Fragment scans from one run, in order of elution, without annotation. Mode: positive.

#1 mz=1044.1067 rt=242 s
```
245.122: 1.000
246.125: 0.117
308.206: 0.037
342.191: 0.089
355.171: 0.073
356.158: 0.036
373.182: 0.069
455.277: 0.119
472.303: 0.065
486.279: 0.039
555.344: 0.043
583.338: 0.386
584.341: 0.121
638.364: 0.073
827.449: 0.412
828.451: 0.182
829.453: 0.052
865.497: 0.069
866.502: 0.034
926.517: 0.035
1032.631: 0.106
1033.636: 0.054
```

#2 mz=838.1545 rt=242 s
```
70.073: 0.051
197.137: 0.052
226.127: 0.090
245.122: 1.000
246.125: 0.111
296.207: 0.066
340.171: 0.139
342.191: 0.123
355.171: 0.054
427.281: 0.053
453.258: 0.160
455.276: 0.147
472.303: 0.060
537.316: 0.052
555.342: 0.057
583.337: 0.367
584.343: 0.137
638.365: 0.097
653.375: 0.172
654.381: 0.066
827.448: 0.161
828.454: 0.080
```

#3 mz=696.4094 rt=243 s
```
70.073: 0.153
86.104: 0.084
120.088: 0.127
155.126: 0.094
183.121: 0.073
200.148: 0.470
215.146: 0.073
217.142: 0.087
228.142: 0.083
229.163: 0.223
230.122: 0.088
245.123: 1.000
246.127: 0.115
308.206: 0.083
342.191: 0.202
427.279: 0.127
455.277: 0.190
456.283: 0.078
472.306: 0.082
583.337: 0.359
584.339: 0.106
638.365: 0.175
```

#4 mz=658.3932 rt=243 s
```
70.073: 0.149
86.105: 0.074
120.088: 0.144
169.142: 0.117
183.157: 0.109
195.121: 0.092
197.136: 0.110
211.152: 0.107
217.142: 0.127
227.111: 0.119
229.163: 0.167
245.123: 1.000
246.125: 0.114
296.205: 0.076
342.191: 0.260
344.192: 0.136
427.282: 0.092
455.277: 0.182
472.302: 0.090
583.338: 0.272
584.338: 0.105
638.371: 0.079
```

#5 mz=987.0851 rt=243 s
```
70.073: 0.034
148.068: 0.036
211.153: 0.043
229.163: 0.071
245.122: 1.000
246.125: 0.112
314.194: 0.036
342.192: 0.096
344.191: 0.042
355.171: 0.077
356.158: 0.046
373.181: 0.075
455.276: 0.136
472.303: 0.071
486.280: 0.037
583.337: 0.376
584.340: 0.117
638.368: 0.034
751.451: 0.072
827.447: 0.248
828.450: 0.118
829.451: 0.034
```

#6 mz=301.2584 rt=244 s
```
84.088: 1.000
85.092: 0.094
95.092: 0.046
129.110: 0.319
130.094: 0.743
131.097: 0.054
147.121: 0.419
155.150: 0.045
172.178: 0.051
200.173: 0.097
301.259: 0.098
```

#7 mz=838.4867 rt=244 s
```
70.074: 0.066
226.126: 0.074
229.164: 0.119
230.122: 0.090
245.122: 1.000
246.126: 0.120
296.206: 0.066
340.171: 0.149
342.190: 0.124
344.190: 0.083
427.280: 0.084
453.257: 0.140
455.277: 0.144
472.302: 0.071
583.337: 0.338
584.340: 0.106
638.364: 0.111
653.377: 0.165
654.375: 0.064
821.436: 0.103
827.449: 0.154
828.447: 0.066
```

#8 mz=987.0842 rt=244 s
```
148.068: 0.032
229.163: 0.047
244.137: 0.034
245.122: 1.000
246.125: 0.106
314.192: 0.032
342.191: 0.096
344.190: 0.055
355.173: 0.062
356.156: 0.039
373.181: 0.058
455.277: 0.114
456.280: 0.032
472.304: 0.074
555.341: 0.035
583.337: 0.345
584.340: 0.105
638.369: 0.034
682.405: 0.033
751.449: 0.066
827.447: 0.233
828.451: 0.097
```

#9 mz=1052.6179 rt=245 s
```
229.163: 0.060
230.123: 0.063
245.122: 1.000
246.125: 0.129
342.192: 0.131
344.191: 0.082
355.170: 0.066
356.155: 0.053
373.183: 0.102
455.277: 0.127
472.302: 0.076
555.342: 0.068
583.336: 0.506
584.340: 0.182
638.361: 0.063
827.449: 0.473
828.452: 0.208
829.452: 0.079
926.514: 0.063
941.030: 0.062
941.531: 0.053
1032.629: 0.082
```

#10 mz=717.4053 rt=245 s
```
70.073: 0.115
140.150: 0.120
147.083: 0.082
169.142: 0.182
183.158: 0.104
197.137: 0.107
211.154: 0.100
215.148: 0.115
227.112: 0.094
229.164: 0.304
244.138: 1.000
245.123: 0.446
253.236: 0.301
281.232: 0.639
342.193: 0.095
344.193: 0.161
378.286: 0.219
381.227: 0.122
409.222: 0.156
440.260: 0.227
477.355: 0.234
583.336: 0.185
```

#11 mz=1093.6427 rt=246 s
```
199.116: 0.063
227.111: 0.192
229.127: 0.061
247.137: 0.054
342.191: 0.063
344.191: 1.000
345.195: 0.168
454.240: 0.056
455.276: 0.081
472.252: 0.097
472.302: 0.042
555.342: 0.036
583.337: 0.294
584.339: 0.094
638.365: 0.075
865.496: 0.075
926.518: 0.463
927.521: 0.221
928.524: 0.067
1025.589: 0.038
1032.630: 0.095
1033.633: 0.055
```

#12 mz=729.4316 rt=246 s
```
86.104: 0.146
120.088: 0.136
155.126: 0.162
183.121: 0.170
199.116: 0.317
200.147: 0.987
217.142: 0.165
227.111: 0.516
228.142: 0.275
229.127: 0.210
229.161: 0.143
245.133: 0.203
342.191: 0.357
344.191: 1.000
345.195: 0.188
427.280: 0.154
455.276: 0.319
472.303: 0.204
583.337: 0.752
584.339: 0.241
620.353: 0.157
638.364: 0.311
```

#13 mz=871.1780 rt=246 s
```
197.136: 0.083
199.115: 0.144
226.127: 0.101
227.111: 0.286
229.126: 0.106
245.125: 0.071
296.206: 0.072
340.171: 0.180
342.192: 0.151
344.191: 1.000
345.195: 0.165
453.257: 0.240
455.275: 0.183
472.304: 0.076
537.313: 0.067
555.342: 0.072
583.337: 0.495
584.338: 0.158
635.365: 0.107
638.365: 0.142
653.376: 0.298
654.378: 0.112
```

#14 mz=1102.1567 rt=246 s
```
199.116: 0.052
227.111: 0.182
229.126: 0.043
245.122: 0.048
247.138: 0.047
342.189: 0.049
344.192: 1.000
345.195: 0.156
454.240: 0.047
455.276: 0.068
472.252: 0.089
583.337: 0.266
584.341: 0.092
638.365: 0.066
865.498: 0.065
926.518: 0.469
927.521: 0.218
928.524: 0.067
990.565: 0.047
991.071: 0.052
1025.590: 0.045
1032.629: 0.077
```

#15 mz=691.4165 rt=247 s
```
70.072: 0.388
120.089: 0.341
138.136: 0.227
183.157: 0.334
199.116: 0.407
211.152: 0.464
217.142: 0.349
227.111: 0.571
229.128: 0.357
229.163: 0.616
244.137: 0.350
245.136: 0.587
285.205: 0.232
341.192: 0.248
342.191: 0.781
344.192: 1.000
427.280: 0.301
455.276: 0.509
472.301: 0.275
583.335: 0.947
584.338: 0.294
638.365: 0.277
```

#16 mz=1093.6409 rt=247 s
```
199.116: 0.061
227.111: 0.193
229.127: 0.062
247.138: 0.051
326.181: 0.035
342.190: 0.063
344.191: 1.000
345.194: 0.159
454.240: 0.051
455.276: 0.088
472.252: 0.086
472.302: 0.048
583.337: 0.292
584.340: 0.097
585.340: 0.035
638.365: 0.078
865.496: 0.071
926.518: 0.441
927.520: 0.215
928.523: 0.065
1032.630: 0.096
1033.633: 0.044
```

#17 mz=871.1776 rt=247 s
```
197.136: 0.072
199.116: 0.148
226.127: 0.104
227.111: 0.301
229.126: 0.105
296.207: 0.079
340.171: 0.192
342.191: 0.151
344.191: 1.000
345.195: 0.185
453.257: 0.221
455.276: 0.184
472.303: 0.092
540.291: 0.071
555.343: 0.073
583.337: 0.498
584.340: 0.191
635.364: 0.081
636.357: 0.073
638.365: 0.142
653.376: 0.290
654.378: 0.106
```

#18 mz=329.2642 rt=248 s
```
70.073: 0.166
71.093: 0.063
72.088: 0.086
95.095: 0.059
112.094: 0.227
114.110: 0.069
115.095: 0.133
116.078: 0.680
130.104: 0.082
133.105: 0.057
141.073: 0.060
154.169: 0.176
155.151: 0.124
158.100: 0.911
159.104: 0.115
175.126: 0.950
226.227: 0.121
251.222: 0.061
269.233: 0.082
270.217: 0.503
312.235: 0.204
329.264: 1.000
```

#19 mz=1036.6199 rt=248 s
```
199.116: 0.069
227.112: 0.185
229.127: 0.059
245.127: 0.026
247.137: 0.049
326.181: 0.042
342.192: 0.069
344.191: 1.000
345.194: 0.162
454.240: 0.051
455.275: 0.083
472.252: 0.082
472.302: 0.038
555.342: 0.035
583.337: 0.280
584.341: 0.100
585.342: 0.030
638.365: 0.039
751.450: 0.070
926.517: 0.283
927.520: 0.132
928.526: 0.041
```

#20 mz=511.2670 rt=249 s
```
70.073: 0.034
130.072: 0.138
227.126: 1.000
228.129: 0.158
229.164: 0.103
255.122: 0.911
256.125: 0.159
283.117: 0.205
284.118: 0.042
```

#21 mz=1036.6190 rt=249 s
```
199.116: 0.065
227.111: 0.192
229.127: 0.064
229.163: 0.044
247.135: 0.047
326.180: 0.036
342.191: 0.070
344.191: 1.000
345.194: 0.188
454.240: 0.049
455.275: 0.087
472.252: 0.092
472.301: 0.044
555.341: 0.036
583.336: 0.305
584.341: 0.093
585.340: 0.039
638.364: 0.036
751.450: 0.078
926.517: 0.303
927.520: 0.150
928.523: 0.052
```

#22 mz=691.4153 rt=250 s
```
70.073: 0.467
86.103: 0.367
120.087: 0.312
183.156: 0.502
199.116: 0.560
211.153: 0.649
217.141: 0.382
227.111: 0.663
229.126: 0.387
229.162: 0.912
244.138: 0.365
245.126: 0.640
250.126: 0.375
342.190: 0.568
344.192: 0.713
363.215: 0.326
427.282: 0.269
455.276: 0.439
472.304: 0.264
583.336: 1.000
584.339: 0.458
638.361: 0.264
```

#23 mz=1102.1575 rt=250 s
```
199.116: 0.058
227.111: 0.170
229.162: 0.046
245.123: 0.097
247.139: 0.043
326.181: 0.043
342.191: 0.070
344.192: 1.000
345.194: 0.148
455.275: 0.073
472.251: 0.079
555.343: 0.044
583.336: 0.318
584.340: 0.119
638.367: 0.074
926.518: 0.435
927.520: 0.197
928.525: 0.061
990.563: 0.049
991.072: 0.052
1032.630: 0.094
1033.634: 0.047
```

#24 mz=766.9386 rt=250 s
```
169.142: 0.435
197.136: 0.135
199.116: 0.181
227.111: 0.338
229.126: 0.144
245.134: 0.128
292.139: 0.150
310.149: 0.409
342.191: 0.223
344.191: 0.788
345.195: 0.184
381.224: 0.546
409.219: 1.000
410.222: 0.216
455.276: 0.297
472.302: 0.129
480.293: 0.216
508.287: 0.700
509.291: 0.217
583.337: 0.697
584.340: 0.259
607.359: 0.204
```

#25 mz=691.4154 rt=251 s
```
70.073: 0.233
116.078: 0.226
120.089: 0.377
183.157: 0.453
199.115: 0.320
211.152: 0.541
217.139: 0.214
227.109: 0.474
229.126: 0.216
229.164: 0.689
244.137: 0.350
245.123: 0.440
250.126: 0.366
308.207: 0.211
326.214: 0.298
342.188: 0.464
344.191: 1.000
363.213: 0.320
455.279: 0.265
583.337: 0.751
584.342: 0.329
638.366: 0.211
```

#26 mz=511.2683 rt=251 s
```
70.073: 0.197
86.103: 0.078
110.080: 0.100
120.088: 0.099
130.072: 0.132
171.156: 0.054
183.156: 0.095
211.155: 0.080
217.140: 0.092
227.126: 1.000
228.129: 0.142
229.162: 0.295
245.122: 0.175
255.122: 0.847
256.124: 0.157
267.098: 0.234
268.080: 0.394
269.086: 0.076
283.115: 0.137
284.122: 0.098
284.149: 0.058
335.159: 0.419
```

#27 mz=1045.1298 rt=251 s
```
199.116: 0.056
227.111: 0.176
229.126: 0.062
229.163: 0.100
245.122: 0.468
342.190: 0.093
344.191: 1.000
345.193: 0.170
454.242: 0.055
455.278: 0.095
472.251: 0.085
472.302: 0.051
555.344: 0.053
583.337: 0.423
584.341: 0.127
638.366: 0.060
751.451: 0.062
827.447: 0.146
828.450: 0.088
926.517: 0.313
927.519: 0.157
1032.635: 0.063
```

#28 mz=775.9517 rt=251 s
```
169.141: 0.299
199.115: 0.158
227.111: 0.343
229.124: 0.143
229.163: 0.372
245.123: 0.377
296.110: 0.218
310.148: 0.236
324.106: 0.265
342.191: 0.245
344.192: 1.000
345.193: 0.194
381.223: 0.383
409.220: 0.860
410.223: 0.230
455.277: 0.233
480.293: 0.246
508.287: 0.706
509.290: 0.223
583.337: 0.731
584.341: 0.246
607.356: 0.211
```

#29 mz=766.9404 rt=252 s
```
169.141: 0.459
197.135: 0.199
199.117: 0.192
227.111: 0.407
229.163: 0.394
245.122: 0.923
292.137: 0.224
310.149: 0.493
342.190: 0.255
344.191: 1.000
345.195: 0.196
381.223: 0.494
409.217: 0.864
410.221: 0.222
455.276: 0.506
472.302: 0.190
480.292: 0.269
508.286: 0.682
509.287: 0.211
555.341: 0.201
583.336: 0.843
584.337: 0.397
```

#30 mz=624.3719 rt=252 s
```
229.163: 0.053
476.004: 0.021
478.001: 0.036
540.018: 0.103
558.029: 0.035
622.042: 1.000
```

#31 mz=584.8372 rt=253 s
```
70.073: 0.185
116.078: 0.208
140.151: 0.094
146.043: 0.108
164.054: 0.166
183.157: 0.547
211.152: 0.477
215.147: 0.096
229.164: 0.376
230.122: 0.473
231.133: 1.000
232.133: 0.104
245.134: 0.141
259.128: 0.617
263.148: 0.126
303.215: 0.227
326.218: 0.212
331.211: 0.315
337.231: 0.134
356.182: 0.193
357.182: 0.096
360.198: 0.100
```

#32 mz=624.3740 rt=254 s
```
229.163: 0.035
455.998: 0.024
476.006: 0.027
477.999: 0.043
540.016: 0.108
558.027: 0.038
622.042: 1.000
```

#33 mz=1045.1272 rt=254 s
```
227.110: 0.226
229.162: 0.200
230.121: 0.091
244.136: 0.107
245.121: 0.850
246.127: 0.110
326.214: 0.107
342.191: 0.127
344.191: 1.000
345.195: 0.177
355.172: 0.079
455.276: 0.155
472.305: 0.109
583.337: 0.598
584.337: 0.204
638.366: 0.079
827.448: 0.324
828.452: 0.132
926.516: 0.286
927.517: 0.120
933.568: 0.086
1032.626: 0.105
```

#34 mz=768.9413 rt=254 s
```
70.073: 0.324
120.089: 0.204
169.141: 0.215
183.158: 0.284
211.153: 0.318
227.112: 0.333
229.164: 0.812
230.121: 0.276
244.136: 0.247
245.123: 0.622
310.149: 0.340
326.213: 0.246
342.190: 0.299
344.191: 1.000
381.224: 0.371
409.218: 0.835
455.278: 0.381
472.307: 0.208
508.285: 0.718
509.293: 0.210
583.333: 0.864
584.337: 0.281
```

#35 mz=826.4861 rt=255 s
```
140.151: 0.160
199.115: 0.085
211.189: 0.227
217.141: 0.130
227.111: 0.271
229.126: 0.072
229.163: 0.204
239.184: 0.629
240.186: 0.114
245.133: 0.106
326.178: 0.072
336.238: 0.184
344.191: 1.000
345.194: 0.189
455.313: 0.123
471.235: 0.068
483.307: 0.286
484.309: 0.086
491.261: 0.087
588.316: 0.417
589.318: 0.159
826.486: 0.196
```

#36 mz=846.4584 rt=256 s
```
160.121: 0.120
199.115: 0.126
211.152: 0.144
217.139: 0.190
227.109: 0.226
229.127: 0.108
229.162: 0.381
230.122: 0.127
231.158: 0.260
244.137: 0.207
245.127: 0.289
259.154: 0.484
344.191: 1.000
345.195: 0.194
356.205: 0.197
503.277: 0.340
504.277: 0.135
583.339: 0.133
588.315: 0.531
589.316: 0.176
843.418: 0.202
846.450: 0.112
```

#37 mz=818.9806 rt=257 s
```
155.089: 0.138
183.156: 0.153
199.115: 0.209
211.151: 0.129
215.147: 0.124
227.110: 0.494
229.128: 0.142
229.162: 0.281
230.122: 0.133
245.124: 0.166
247.136: 0.127
310.224: 0.208
342.189: 0.147
344.191: 1.000
345.194: 0.196
360.200: 0.127
455.277: 0.140
583.335: 0.391
584.337: 0.134
611.366: 0.125
710.438: 0.370
711.443: 0.193
```

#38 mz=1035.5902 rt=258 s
```
227.112: 0.106
229.162: 0.157
245.121: 1.000
246.124: 0.150
342.189: 0.129
344.191: 0.384
345.193: 0.080
355.170: 0.078
373.182: 0.083
409.253: 0.126
455.279: 0.153
537.315: 0.090
583.335: 0.491
584.339: 0.201
638.365: 0.223
639.368: 0.089
827.444: 0.408
828.446: 0.202
848.470: 0.085
926.516: 0.139
1032.629: 0.241
1033.634: 0.112
```

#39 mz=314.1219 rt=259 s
```
70.072: 0.034
140.057: 0.029
167.068: 0.417
168.072: 0.039
178.067: 0.029
185.079: 1.000
186.081: 0.091
195.064: 0.033
206.064: 0.043
213.073: 0.308
214.075: 0.033
250.107: 0.074
252.123: 0.025
268.117: 0.089
273.139: 0.054
274.146: 0.033
296.111: 0.057
314.120: 0.027
```

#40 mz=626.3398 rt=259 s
```
70.074: 0.051
116.078: 0.042
183.157: 0.174
206.063: 0.042
211.152: 0.114
229.163: 0.207
273.142: 0.234
274.145: 0.037
283.137: 0.053
301.138: 0.176
326.216: 0.072
393.977: 0.027
398.192: 0.060
477.005: 0.033
479.002: 0.044
540.015: 0.027
541.017: 0.114
542.022: 0.027
559.034: 0.043
622.039: 0.075
623.044: 1.000
624.045: 0.281
```

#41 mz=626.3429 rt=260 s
```
70.073: 0.066
116.077: 0.035
183.157: 0.157
211.153: 0.094
229.163: 0.266
230.168: 0.040
273.143: 0.242
274.146: 0.037
282.154: 0.075
283.137: 0.037
301.139: 0.129
326.217: 0.044
398.190: 0.036
456.997: 0.032
477.006: 0.027
479.000: 0.034
540.016: 0.029
541.021: 0.116
559.035: 0.032
622.039: 0.045
623.043: 1.000
624.046: 0.252
```

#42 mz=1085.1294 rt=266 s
```
227.109: 0.181
229.162: 0.104
245.123: 0.070
342.190: 0.068
344.192: 1.000
345.193: 0.186
409.251: 0.088
455.278: 0.077
472.251: 0.110
537.315: 0.095
583.336: 0.368
584.343: 0.191
594.334: 0.067
638.364: 0.214
639.367: 0.068
823.437: 0.072
848.472: 0.085
926.517: 0.390
927.523: 0.227
1032.633: 0.178
1033.627: 0.091
1083.572: 0.257
```

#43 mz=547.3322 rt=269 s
```
70.073: 0.189
84.052: 0.092
86.105: 0.123
120.088: 0.137
140.150: 0.222
181.105: 0.094
183.157: 0.095
195.123: 0.093
217.141: 0.189
229.162: 0.090
239.221: 0.291
245.121: 1.000
246.127: 0.100
267.216: 0.194
314.195: 0.127
342.190: 0.398
343.186: 0.096
358.220: 0.086
427.279: 0.100
455.276: 0.284
456.278: 0.088
472.305: 0.112
```

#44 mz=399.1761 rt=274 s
```
167.063: 0.055
185.079: 0.386
195.059: 0.039
213.073: 0.218
214.077: 0.033
221.116: 0.040
248.126: 0.151
266.136: 1.000
267.141: 0.179
```

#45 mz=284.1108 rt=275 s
```
110.078: 0.023
140.056: 0.076
167.067: 0.504
168.074: 0.071
181.081: 0.027
185.078: 1.000
186.081: 0.114
213.074: 0.187
238.104: 0.133
239.105: 0.024
```

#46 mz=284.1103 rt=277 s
```
140.056: 0.053
167.067: 0.614
168.071: 0.059
185.078: 1.000
186.083: 0.119
195.060: 0.058
213.074: 0.148
214.077: 0.036
238.105: 0.223
284.114: 0.035
```

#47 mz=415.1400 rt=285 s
```
115.062: 0.030
143.056: 0.045
154.165: 0.045
171.051: 0.938
171.088: 0.027
172.054: 0.130
181.073: 0.091
182.071: 0.049
199.083: 1.000
200.087: 0.132
210.086: 0.022
211.094: 0.022
227.063: 0.024
228.074: 0.023
239.124: 0.059
256.103: 0.205
257.109: 0.030
```

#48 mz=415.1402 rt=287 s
```
115.062: 0.022
143.056: 0.038
171.051: 0.931
171.089: 0.031
172.054: 0.094
181.073: 0.101
182.068: 0.049
183.074: 0.022
199.082: 1.000
200.086: 0.152
210.088: 0.027
211.094: 0.021
227.064: 0.023
228.071: 0.035
239.124: 0.058
256.104: 0.148
257.106: 0.024
```

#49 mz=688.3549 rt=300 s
```
70.072: 0.064
116.078: 0.178
183.156: 0.506
184.158: 0.055
211.151: 0.456
212.154: 0.096
229.161: 0.112
230.122: 0.031
230.167: 0.024
250.069: 0.037
268.079: 0.288
269.083: 0.045
279.093: 0.046
326.216: 0.195
327.218: 0.047
335.157: 1.000
336.160: 0.167
363.153: 0.556
364.155: 0.156
460.203: 0.113
461.206: 0.066
573.293: 0.049
```

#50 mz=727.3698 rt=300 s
```
116.080: 0.050
120.085: 0.033
129.110: 0.034
183.157: 0.336
184.159: 0.043
211.151: 0.524
212.153: 0.049
229.163: 0.069
244.143: 0.034
244.172: 0.030
307.090: 0.124
326.214: 0.277
327.215: 0.108
374.169: 1.000
375.173: 0.331
376.175: 0.064
402.164: 0.490
403.166: 0.123
404.169: 0.030
499.217: 0.151
500.223: 0.036
612.308: 0.044
```

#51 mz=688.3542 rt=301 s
```
70.072: 0.073
86.103: 0.038
116.077: 0.173
183.155: 0.632
184.158: 0.100
211.150: 0.561
212.154: 0.135
229.161: 0.109
230.122: 0.053
243.141: 0.042
250.066: 0.086
268.079: 0.425
269.076: 0.064
326.213: 0.183
327.216: 0.058
335.158: 1.000
336.162: 0.251
363.153: 0.549
364.155: 0.161
460.204: 0.150
461.210: 0.060
573.287: 0.031
```

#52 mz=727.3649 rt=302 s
```
70.071: 0.032
116.078: 0.109
117.080: 0.030
183.157: 0.280
184.162: 0.048
211.151: 0.357
212.152: 0.052
229.162: 0.079
244.170: 0.042
279.094: 0.028
289.075: 0.034
307.093: 0.060
326.214: 0.193
327.216: 0.042
374.107: 0.038
374.169: 1.000
375.171: 0.162
376.167: 0.031
402.163: 0.492
403.163: 0.162
499.217: 0.084
500.210: 0.045
```

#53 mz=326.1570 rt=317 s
```
140.059: 0.046
167.066: 0.448
168.070: 0.059
169.139: 0.052
185.077: 1.000
186.080: 0.127
194.074: 0.025
195.059: 0.056
212.092: 0.035
213.073: 0.342
214.076: 0.038
262.141: 0.057
280.151: 0.525
281.152: 0.069
```

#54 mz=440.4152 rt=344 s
```
102.097: 0.177
123.125: 0.051
283.269: 0.802
284.275: 0.162
300.296: 0.131
340.283: 0.046
340.327: 1.000
341.331: 0.376
440.416: 0.711
```

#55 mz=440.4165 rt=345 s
```
81.077: 0.047
85.071: 0.054
95.092: 0.032
102.098: 0.113
123.124: 0.056
283.270: 0.787
284.273: 0.141
285.275: 0.043
300.296: 0.173
301.299: 0.058
340.327: 1.000
341.329: 0.276
366.337: 0.035
384.356: 0.030
440.414: 0.479
```

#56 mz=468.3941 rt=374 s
```
89.066: 0.304
102.098: 0.251
133.092: 0.286
177.115: 0.051
239.156: 0.063
283.181: 0.222
284.189: 0.051
311.299: 0.743
312.304: 0.256
328.325: 0.159
329.328: 0.063
368.285: 0.042
368.358: 1.000
369.360: 0.317
370.363: 0.041
468.397: 0.055
```

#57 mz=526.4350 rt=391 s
```
89.066: 0.565
133.091: 1.000
155.088: 0.049
177.119: 0.352
195.127: 0.078
221.144: 0.083
229.160: 0.075
239.154: 0.110
283.177: 0.045
327.205: 0.558
328.208: 0.182
```

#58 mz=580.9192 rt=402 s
```
117.098: 0.507
175.138: 0.510
368.358: 1.000
```

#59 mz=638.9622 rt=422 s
```
117.095: 0.706
175.138: 1.000
176.144: 0.504
233.183: 0.616
```

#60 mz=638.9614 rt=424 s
```
99.087: 0.169
117.096: 1.000
157.128: 0.176
175.136: 0.583
233.181: 0.282
283.269: 0.159
```

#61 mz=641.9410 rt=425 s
```
117.097: 0.111
233.179: 0.049
255.165: 0.044
389.257: 0.037
429.283: 0.036
447.298: 0.078
640.431: 0.038
641.943: 1.000
```

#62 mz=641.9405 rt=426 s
```
117.099: 0.092
170.036: 0.078
175.139: 0.114
505.344: 0.086
641.939: 1.000
```

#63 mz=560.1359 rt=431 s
```
217.121: 0.153
223.071: 0.234
224.071: 0.294
225.059: 0.378
226.048: 0.244
226.065: 0.326
227.041: 0.338
286.013: 0.134
287.015: 0.251
300.077: 0.152
301.065: 0.362
302.064: 0.134
356.069: 0.256
357.070: 0.354
358.068: 0.444
359.066: 0.234
560.135: 1.000
```

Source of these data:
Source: Staphylococcus aureus
Instrument: maXis
Preparation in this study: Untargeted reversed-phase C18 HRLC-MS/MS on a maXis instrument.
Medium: RPMI
Method: RP-C18 untargeted LC-MS/MS, maXis
Project: UCSD U01 iARM Set01 COM01 RPMI Metabolomics Untargeted RP-C18
